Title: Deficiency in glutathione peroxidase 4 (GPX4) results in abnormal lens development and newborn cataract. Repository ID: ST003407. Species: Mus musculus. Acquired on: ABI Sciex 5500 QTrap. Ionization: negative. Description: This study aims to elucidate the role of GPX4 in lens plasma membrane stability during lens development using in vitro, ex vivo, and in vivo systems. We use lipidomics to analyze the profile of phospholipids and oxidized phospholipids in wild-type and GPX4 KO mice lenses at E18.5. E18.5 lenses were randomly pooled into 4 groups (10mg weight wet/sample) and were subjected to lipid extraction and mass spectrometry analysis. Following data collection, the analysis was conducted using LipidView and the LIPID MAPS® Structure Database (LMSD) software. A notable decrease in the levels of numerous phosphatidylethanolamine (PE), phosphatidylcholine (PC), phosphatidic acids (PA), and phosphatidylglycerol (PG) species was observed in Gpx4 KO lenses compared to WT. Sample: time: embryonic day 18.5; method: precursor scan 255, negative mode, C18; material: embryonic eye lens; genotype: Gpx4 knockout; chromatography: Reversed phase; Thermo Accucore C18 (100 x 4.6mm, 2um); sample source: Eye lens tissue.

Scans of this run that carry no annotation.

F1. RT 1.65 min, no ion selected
tall, > 25 %: 319.67, 340.25, 352.50, 397.75

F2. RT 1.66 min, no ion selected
tall, > 25 %: 315.00, 339.18, 358.88, 415.00
medium, 5–25 %: 397.71

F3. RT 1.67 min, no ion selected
tall, > 25 %: 301.57, 317.50, 358.88, 394.00, 418.57, 432.00
medium, 5–25 %: 375.40, 388.75

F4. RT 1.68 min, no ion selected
tall, > 25 %: 358.60, 399.40
medium, 5–25 %: 314.71

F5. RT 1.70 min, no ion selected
tall, > 25 %: 338.00, 358.62

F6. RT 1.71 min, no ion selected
tall, > 25 %: 302.50, 341.00, 359.85, 399.00, 451.60, 471.40, 951.64
medium, 5–25 %: 378.29

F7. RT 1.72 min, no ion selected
tall, > 25 %: 339.24, 360.00, 534.50

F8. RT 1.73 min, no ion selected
tall, > 25 %: 302.50, 339.29, 378.60, 428.50, 692.60

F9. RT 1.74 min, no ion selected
tall, > 25 %: 322.82, 358.82, 535.25
medium, 5–25 %: 302.71, 375.50, 411.71

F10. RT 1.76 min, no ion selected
tall, > 25 %: 302.69, 359.05
medium, 5–25 %: 531.82

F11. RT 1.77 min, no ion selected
tall, > 25 %: 302.75, 314.89, 338.71, 358.71, 446.00, 473.00, 533.00
medium, 5–25 %: 383.40, 405.36, 530.00

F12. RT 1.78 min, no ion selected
tall, > 25 %: 359.30, 491.43
medium, 5–25 %: 340.00, 375.00, 418.50, 426.69, 434.50, 506.29

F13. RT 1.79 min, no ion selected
tall, > 25 %: 302.12, 320.00, 339.40, 358.09, 362.86, 376.00, 399.00
medium, 5–25 %: 342.17, 389.80, 747.15

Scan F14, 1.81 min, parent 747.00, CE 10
tall, > 25 %: 341.05, 348.85, 372.85, 386.95, 392.99, 396.92, 418.92, 430.02, 433.00, 434.89, 460.91, 462.95, 472.97, 482.91, 486.98, 496.92, 502.94, 505.00, 522.89, 540.90, 542.91, 544.89, 562.91, 566.96, 580.98, 582.89, 604.99, 606.79, 626.86, 646.93, 666.82, 686.92, 746.86
medium, 5–25 %: 324.94, 438.91, 490.86

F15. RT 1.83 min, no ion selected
tall, > 25 %: 338.94, 359.06, 537.00
medium, 5–25 %: 314.00, 322.80, 380.43, 403.57, 516.64, 529.25, 600.20

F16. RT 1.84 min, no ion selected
tall, > 25 %: 358.88, 368.00, 427.71
medium, 5–25 %: 314.89, 319.40, 322.82, 340.17, 390.29, 422.50, 466.00
short, ≤ 5 %: 507.50

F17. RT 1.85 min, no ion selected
tall, > 25 %: 317.39, 469.57, 482.20, 576.44
medium, 5–25 %: 302.60, 358.00, 379.14, 404.67, 449.40, 535.00, 541.25, 543.83
short, ≤ 5 %: 716.50

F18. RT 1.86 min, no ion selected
tall, > 25 %: 358.78, 380.00, 404.25, 418.33, 427.00, 440.86, 512.00
medium, 5–25 %: 302.64, 314.64, 319.20, 371.71, 444.50, 481.50

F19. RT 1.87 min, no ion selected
tall, > 25 %: 314.27, 338.00, 358.89, 362.71, 389.80, 398.55, 428.00, 446.75, 598.00, 791.25
medium, 5–25 %: 411.29, 532.20

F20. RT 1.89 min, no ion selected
tall, > 25 %: 326.00, 358.91, 407.67, 458.11, 532.00
medium, 5–25 %: 351.80, 440.00, 634.00

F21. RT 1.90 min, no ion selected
tall, > 25 %: 302.50, 317.83, 320.87, 406.89, 417.25, 426.00, 512.50
medium, 5–25 %: 500.71

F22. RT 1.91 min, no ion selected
tall, > 25 %: 358.83, 387.57, 443.29, 470.29, 493.40, 542.82, 632.00
medium, 5–25 %: 314.50, 344.00, 378.50

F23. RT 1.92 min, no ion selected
tall, > 25 %: 302.75, 315.40, 338.64, 358.45, 448.43, 469.00, 584.00, 776.00
medium, 5–25 %: 354.50, 400.50, 624.36

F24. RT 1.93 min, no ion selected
tall, > 25 %: 334.89, 359.16, 463.40
medium, 5–25 %: 302.00, 386.50

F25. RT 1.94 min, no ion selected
tall, > 25 %: 314.66, 339.00, 358.83, 380.75, 406.00, 552.30
medium, 5–25 %: 362.88, 427.71, 464.00, 494.80

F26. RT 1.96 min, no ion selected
tall, > 25 %: 358.38, 375.00, 403.50, 492.60
medium, 5–25 %: 419.50, 424.60

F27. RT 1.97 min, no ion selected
tall, > 25 %: 318.71, 339.00, 404.56, 410.20, 418.50
medium, 5–25 %: 313.29

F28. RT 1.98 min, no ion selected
tall, > 25 %: 320.45, 339.00, 358.72, 558.00
medium, 5–25 %: 383.89, 447.29, 531.78

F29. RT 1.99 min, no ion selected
tall, > 25 %: 314.60, 428.29, 516.00

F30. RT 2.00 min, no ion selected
tall, > 25 %: 323.25, 380.00, 402.80, 423.09, 595.88
medium, 5–25 %: 358.56, 396.60, 444.00

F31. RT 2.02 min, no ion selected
tall, > 25 %: 313.12, 338.43, 358.95, 414.00, 420.83, 453.25, 464.00
medium, 5–25 %: 378.50, 472.20

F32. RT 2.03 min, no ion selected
tall, > 25 %: 321.10, 341.00, 378.80, 535.00
medium, 5–25 %: 388.75, 398.24, 404.60, 427.29, 491.50

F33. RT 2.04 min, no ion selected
tall, > 25 %: 322.82, 340.33, 358.71, 398.86, 542.00, 573.25
medium, 5–25 %: 334.50, 362.50, 379.78, 392.00, 481.24

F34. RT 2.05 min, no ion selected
tall, > 25 %: 331.00, 358.82, 399.57, 503.00, 532.22, 540.71
medium, 5–25 %: 463.40

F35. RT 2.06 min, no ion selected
tall, > 25 %: 304.18, 322.00, 354.29, 358.95, 379.00, 392.60, 405.00

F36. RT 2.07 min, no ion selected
tall, > 25 %: 358.76, 418.75, 432.00, 446.60, 465.00, 505.89
medium, 5–25 %: 338.50, 369.50

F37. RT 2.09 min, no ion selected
tall, > 25 %: 322.69, 340.00, 365.73, 576.00
medium, 5–25 %: 301.36, 358.36, 442.88

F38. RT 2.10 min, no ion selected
tall, > 25 %: 303.14, 340.11, 358.83, 400.70, 428.62
medium, 5–25 %: 343.17, 378.71, 469.33

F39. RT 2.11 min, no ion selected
tall, > 25 %: 320.00, 358.73, 376.17, 428.60, 578.53, 619.00, 701.43
medium, 5–25 %: 326.29, 362.00, 387.25, 418.64, 469.71, 476.36, 510.60, 531.76, 819.76

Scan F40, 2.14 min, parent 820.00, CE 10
tall, > 25 %: 311.92, 377.05, 389.93, 392.99, 426.10, 426.95, 451.95, 464.98, 469.03, 484.09, 485.90, 488.05, 493.91, 497.89, 502.86, 515.99, 528.86, 530.10, 546.94, 547.85, 552.85, 576.27, 591.90, 595.94, 608.92, 643.86, 655.90, 679.83, 695.85, 715.80, 719.88, 759.88, 819.87
medium, 5–25 %: 385.01, 555.92, 799.87
